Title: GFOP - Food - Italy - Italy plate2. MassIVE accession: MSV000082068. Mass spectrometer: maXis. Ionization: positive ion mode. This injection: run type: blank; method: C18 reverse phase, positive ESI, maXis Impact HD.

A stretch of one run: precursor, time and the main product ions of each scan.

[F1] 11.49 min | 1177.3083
89.0597	3
133.0842	4
309.2779	25
310.2827	6
311.2907	2
339.3275	6
340.3232	3
365.3472	3
1097.7534	4
1098.2676	4
1098.7642	5
1099.2532	3
1173.7886	5
1174.2782	3
1174.3505	3
1175.2772	3
1177.3153	100

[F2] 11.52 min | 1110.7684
265.2529	5
283.2625	10
309.2786	32
310.2866	6
311.2922	8
339.3219	18
340.3237	5
1030.2068	4
1106.7704	5
1107.0516	6
1107.3833	6
1107.7306	9
1108.2942	5
1108.3987	7
1108.7054	4
1108.7659	6
1109.0659	5
1110.7697	100

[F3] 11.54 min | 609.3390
309.2816	4
607.3137	4
607.3417	6
609.3396	100

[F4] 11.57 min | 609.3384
309.2804	4
607.2964	4
607.3254	5
609.3394	100

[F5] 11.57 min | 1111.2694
283.2626	3
309.2806	31
310.2838	4
311.2925	8
337.3048	4
339.3228	9
340.3301	3
1106.7555	3
1107.7296	5
1108.2733	3
1108.7096	4
1109.2750	4
1109.4017	4
1111.2689	100

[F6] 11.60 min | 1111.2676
309.2780	28
310.2828	7
311.2894	10
339.3257	13
1107.2744	3
1107.7739	4
1108.7130	4
1109.2903	4
1109.7439	4
1111.2710	100

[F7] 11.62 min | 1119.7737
283.2632	5
309.2778	42
310.2851	10
311.2917	12
339.3227	13
1116.7454	6
1117.0520	5
1117.2523	5
1117.7308	7
1119.7773	100

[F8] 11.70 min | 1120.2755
309.2781	31
310.2797	6
311.2947	8
339.3196	7
1116.3936	3
1116.7738	6
1117.2705	5
1117.7063	3
1117.7715	6
1118.2466	6
1118.7577	7
1120.2762	100

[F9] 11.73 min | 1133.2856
309.2793	12
310.2778	5
339.3228	6
1129.7649	2
1130.0955	2
1130.2966	3
1130.7719	2
1131.4529	2
1131.7543	4
1133.2843	100

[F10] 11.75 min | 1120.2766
309.2760	25
310.2834	7
311.2891	6
339.3200	6
1089.2788	5
1117.7351	7
1118.2565	10
1118.7590	7
1120.2772	100

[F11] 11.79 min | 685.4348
553.3448	1
685.4355	100

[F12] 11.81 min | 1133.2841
309.2778	10
310.2821	2
339.3243	6
1129.2659	1
1129.7908	3
1130.0691	2
1130.2850	2
1130.4014	2
1130.7629	3
1131.7305	2
1133.2841	100

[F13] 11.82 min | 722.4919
495.2593	9
496.2713	4
551.3281	14
552.3333	7
607.3909	15
608.3945	7
663.4592	12
664.4611	4
685.4352	100
686.4375	28
719.4841	5

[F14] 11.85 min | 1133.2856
309.2776	11
310.2819	2
311.2885	2
337.3085	1
339.3261	3
1129.7837	2
1130.3141	2
1130.7312	2
1131.4104	1
1133.2842	100

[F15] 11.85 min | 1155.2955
133.0850	2
309.2775	12
311.2903	2
339.3201	3
1075.7465	2
1076.2361	2
1107.0634	2
1124.7653	2
1152.2991	2
1152.4078	2
1152.7572	3
1153.0881	2
1153.7800	4
1155.2954	100

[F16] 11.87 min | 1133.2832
309.2787	12
310.2837	1
311.2856	2
339.3277	3
340.3260	3
1129.7716	3
1130.0787	2
1130.3126	2
1130.7584	2
1131.0823	1
1131.2627	2
1131.7620	4
1133.2858	100

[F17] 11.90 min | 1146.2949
309.2812	18
310.2834	5
339.3267	7
365.3345	5
1111.2712	5
1141.7848	7
1142.2899	40
1142.7802	50
1143.0844	5
1143.2910	26
1143.8042	8
1144.2915	5
1144.7836	6
1146.2944	100

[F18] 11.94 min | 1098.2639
309.2796	18
311.2942	5
339.3233	5
1094.7562	4
1095.0602	4
1095.2736	6
1095.7455	11
1096.2501	11
1096.7477	9
1098.2654	100

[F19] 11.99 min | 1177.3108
309.2776	12
339.3209	4
1089.7550	3
1097.7577	3
1098.2628	4
1098.7623	4
1111.2804	3
1111.7666	4
1133.2781	3
1146.2878	4
1173.7635	6
1175.3185	5
1177.3105	100

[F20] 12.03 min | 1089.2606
309.2815	11
310.2845	5
311.2941	4
1085.7560	8
1086.0553	6
1086.2406	5
1086.7312	8
1087.0487	5
1087.2494	4
1087.7241	8
1089.2545	100

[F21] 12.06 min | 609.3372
606.6945	3
607.3147	5
609.3400	100

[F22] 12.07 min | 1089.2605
309.2810	8
311.2928	6
339.3306	5
1085.7144	8
1086.0435	7
1086.2698	6
1086.7393	8
1087.0601	6
1087.2583	4
1087.6855	4
1087.7449	15
1089.2577	100

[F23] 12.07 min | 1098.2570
309.2751	12
310.2786	4
1094.7599	4
1095.2362	3
1095.4065	4
1095.7565	11
1096.0410	5
1096.2501	4
1096.7217	6
1098.2612	100

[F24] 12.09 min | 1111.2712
309.2801	9
310.2800	2
339.3284	3
1107.7709	3
1108.0586	3
1108.2698	2
1108.7192	3
1109.2341	2
1109.7458	3
1111.2698	100

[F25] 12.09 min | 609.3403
215.9962	4
606.6901	4
607.3204	6
609.3404	100

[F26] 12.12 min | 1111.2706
309.2789	7
310.2798	2
339.3231	4
1107.7415	2
1107.7827	3
1108.0483	2
1108.2880	2
1108.3783	2
1108.7395	2
1109.0433	2
1109.7606	4
1111.2720	100

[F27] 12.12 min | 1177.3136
309.2759	10
310.2847	3
339.3284	3
1089.2661	3
1098.2495	4
1110.7788	4
1111.2662	5
1111.7769	3
1133.2799	3
1145.8041	4
1173.3174	3
1173.8239	5
1174.2990	4
1175.7651	3
1175.8110	4
1177.3121	100

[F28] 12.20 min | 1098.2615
309.2734	5
310.2807	4
311.2915	4
1094.7314	7
1095.0475	4
1095.2418	4
1095.3762	4
1095.6841	5
1095.7402	9
1096.2507	6
1096.7451	10
1098.2629	100

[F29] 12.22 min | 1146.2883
309.2788	9
310.2832	5
1067.2632	3
1076.2456	4
1111.2651	5
1111.7814	4
1141.7604	4
1142.2876	30
1142.7903	30
1143.2914	19
1143.7892	11
1144.2822	5
1144.4082	6
1144.7632	3
1146.2930	100

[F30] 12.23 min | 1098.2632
309.2778	15
311.2927	6
1094.7360	5
1095.2512	5
1095.3849	4
1095.7350	9
1096.0812	4
1096.2448	11
1096.7312	14
1098.2605	100
